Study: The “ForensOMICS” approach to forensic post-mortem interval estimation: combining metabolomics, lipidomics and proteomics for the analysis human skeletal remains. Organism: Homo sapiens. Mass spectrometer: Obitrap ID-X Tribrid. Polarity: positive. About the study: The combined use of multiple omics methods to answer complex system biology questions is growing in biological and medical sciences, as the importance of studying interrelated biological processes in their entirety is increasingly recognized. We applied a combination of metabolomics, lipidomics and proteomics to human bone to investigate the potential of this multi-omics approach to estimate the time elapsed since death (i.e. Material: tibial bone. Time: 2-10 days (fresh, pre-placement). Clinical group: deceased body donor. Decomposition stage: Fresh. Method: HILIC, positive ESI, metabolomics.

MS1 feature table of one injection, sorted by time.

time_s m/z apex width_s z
568 452.956 5.6e4 4 -
568 295.000 4.4e4 3 -
568 305.960 2.4e5 6 -
568 316.982 1.6e5 3 -
568 237.973 1.3e5 5 -
568 384.970 9.0e4 3 -
568 400.218 8.7e4 3 -
568 373.948 7.7e4 5 -
568 489.242 6.9e4 11 -
568 441.935 6.9e4 6 -
568 579.926 5.4e4 4 -
568 520.943 5.0e4 3 -
568 520.211 4.5e4 3 -
568 367.931 4.4e4 3 -
568 314.907 4.1e4 4 -
568 463.978 4.0e4 3 -
569 366.174 6.5e4 4 -
569 242.149 6.1e4 4 -
569 542.291 5.5e4 5 -
569 427.240 5.1e4 5 -
569 202.118 4.1e4 4 -
569 577.908 4.0e4 4 2
569 522.263 5.7e4 5 -
570 272.160 1.2e5 5 -
570 356.203 1.2e5 7 -
570 471.255 6.2e4 5 -
570 505.201 4.0e4 7 -
570 246.144 6.4e4 4 -
571 313.186 6.9e4 5 -
572 336.163 2.7e5 3 1
572 335.168 2.1e5 5 -
572 362.926 1.6e5 16 -
572 314.181 1.0e5 4 -
572 216.922 8.1e4 18 -
572 175.107 7.9e4 3 -
572 394.208 7.5e4 6 -
572 371.240 6.1e4 4 -
572 483.219 6.0e4 5 -
572 792.561 5.5e4 3 -
572 467.260 4.9e4 11 -
572 420.884 4.9e4 16 -
572 634.874 4.7e4 12 -
572 268.126 4.3e4 3 -
572 413.250 4.2e4 5 -
574 430.913 1.8e5 16 -
574 498.900 1.1e5 12 -
574 236.149 9.7e4 4 -
574 566.887 8.5e4 13 -
574 380.190 7.8e4 4 -
574 309.152 5.7e4 4 -
574 358.208 4.8e4 6 -
574 205.118 4.1e4 6 -
575 294.938 7.7e4 17 -
576 667.477 9.9e4 47 -
576 836.085 6.3e4 6 -
576 533.716 5.5e4 3 -
576 625.292 4.4e4 3 -
577 505.890 5.0e4 5 -
577 343.197 4.2e4 4 -
577 468.208 4.1e4 5 -
577 186.134 7.2e4 5 -
577 281.100 6.1e4 4 -
577 301.197 4.6e4 3 -
578 243.144 9.0e4 9 -
578 385.219 5.0e4 4 -
578 356.909 4.6e4 18 -
578 230.197 4.4e4 4 -
579 168.074 1.1e5 6 -
579 490.237 7.2e4 5 1
579 366.174 6.4e4 4 -
579 412.218 5.2e4 4 -
579 279.142 5.1e4 4 -
579 468.255 4.4e4 5 -
580 419.201 9.9e4 5 1
580 397.219 7.8e4 4 -
580 651.308 6.0e4 6 1
580 424.896 4.9e4 19 -
580 421.216 4.2e4 6 -
581 186.123 5.3e4 5 -
582 173.459 8.8e4 5 -
582 302.170 8.3e4 10 -
582 355.197 7.1e4 5 -
582 399.235 5.5e4 6 -
582 244.212 4.9e4 5 -
582 455.260 4.7e4 5 -
582 329.181 4.1e4 6 -
583 356.192 2.2e5 4 1
583 703.506 1.7e5 44 -
583 378.174 1.6e5 5 1
583 182.089 1.4e5 4 -
583 117.138 1.2e5 28 -
583 223.191 1.1e5 4 -
583 125.986 1.0e5 44 -
583 328.197 8.4e4 5 -
583 173.461 7.5e4 6 -
583 330.187 6.8e4 3 -
583 377.179 5.2e4 5 -
583 399.223 4.3e4 9 -
583 121.966 4.2e4 49 -
583 352.897 4.0e4 16 -
583 259.150 1.3e5 5 -
583 112.099 9.3e4 3 -
583 492.883 4.3e4 16 -
583 353.868 4.3e4 18 -
583 992.742 4.0e4 7 1
584 122.081 1.1e5 2 -
584 615.955 1.3e5 34 -
584 366.174 6.7e4 9 1
584 580.271 4.8e4 6 -
584 253.126 4.7e4 4 -
585 396.223 1.5e5 6 -
585 561.273 4.6e4 8 -
586 122.081 2.7e5 4 -
586 239.111 9.9e4 10 -
586 350.179 7.6e4 7 -
586 336.163 4.6e4 7 -
587 407.201 8.7e4 5 -
587 418.205 5.2e4 7 -
588 312.015 1.1e5 5 -
588 244.027 6.0e4 5 -
588 534.263 4.5e4 5 -
588 154.058 2.5e5 4 -
588 136.048 2.1e5 4 -
588 133.073 5.0e4 5 -
588 329.091 4.9e4 3 -
588 298.980 4.5e4 4 -
589 244.128 2.8e5 4 1
589 210.084 2.0e5 5 1
589 490.237 1.6e5 4 1
589 468.256 4.8e4 5 -
589 266.110 4.7e4 4 -
589 323.111 4.3e4 4 -
589 188.102 1.7e5 5 -
589 295.137 4.8e4 5 -
590 300.166 1.9e5 3 -
590 341.181 1.8e5 6 1
590 322.148 1.6e5 4 1
590 301.234 4.9e4 5 -
591 126.102 5.6e4 5 -
591 303.883 4.7e4 2 -
591 143.959 4.5e4 3 -
591 253.126 4.0e4 6 -
592 315.165 6.5e4 5 -
592 489.242 5.7e4 5 -
593 371.204 4.5e4 8 -
593 158.964 9.3e4 10 -
593 467.260 6.7e4 4 -
593 682.496 5.5e4 7 -
594 239.111 4.8e4 4 -
595 299.171 8.9e4 6 -
595 259.139 8.6e4 5 -
595 469.240 5.2e4 11 1
596 174.459 8.8e4 9 3
597 535.399 7.4e4 16 -
597 505.389 6.7e4 6 -
597 302.181 5.2e4 8 -
597 533.717 4.0e4 2 -
598 226.166 4.3e4 5 -
598 366.175 6.6e4 6 -
598 321.152 6.0e4 8 -
598 198.084 5.3e4 5 -
598 449.211 4.2e4 9 -
599 287.218 9.8e4 5 -
599 324.946 9.1e4 6 -
599 453.245 8.4e4 7 -
599 464.222 6.1e4 5 -
599 253.126 2.4e5 3 -
599 189.123 1.3e5 5 -
599 231.145 1.3e5 3 -
599 173.460 1.3e5 9 -
599 307.137 1.2e5 4 -
599 146.980 1.2e5 47 -
599 392.190 1.2e5 7 -
599 398.203 1.0e5 6 1
599 437.211 9.6e4 5 1
599 429.292 9.0e4 3 -
599 367.989 8.3e4 4 -
599 254.110 8.1e4 4 -
599 532.249 7.6e4 6 1
599 356.192 6.0e4 5 -
599 389.971 5.9e4 5 -
599 359.192 5.4e4 5 -
599 373.887 5.2e4 5 -
599 300.001 5.0e4 3 -
599 778.044 5.0e4 3 -
599 263.976 4.9e4 5 -
599 351.904 4.8e4 5 -
599 493.649 4.5e4 5 -
600 340.159 4.7e4 4 -
600 475.227 1.3e5 5 1
600 378.175 1.3e5 4 -
600 324.163 1.2e5 5 -
600 393.186 1.1e5 5 1
600 322.148 7.2e4 5 -
600 564.274 5.6e4 4 -
600 134.018 4.3e4 5 -
600 395.201 4.0e4 3 -
601 382.208 1.6e5 7 1
601 372.188 1.2e5 5 1
601 129.065 1.1e5 5 -
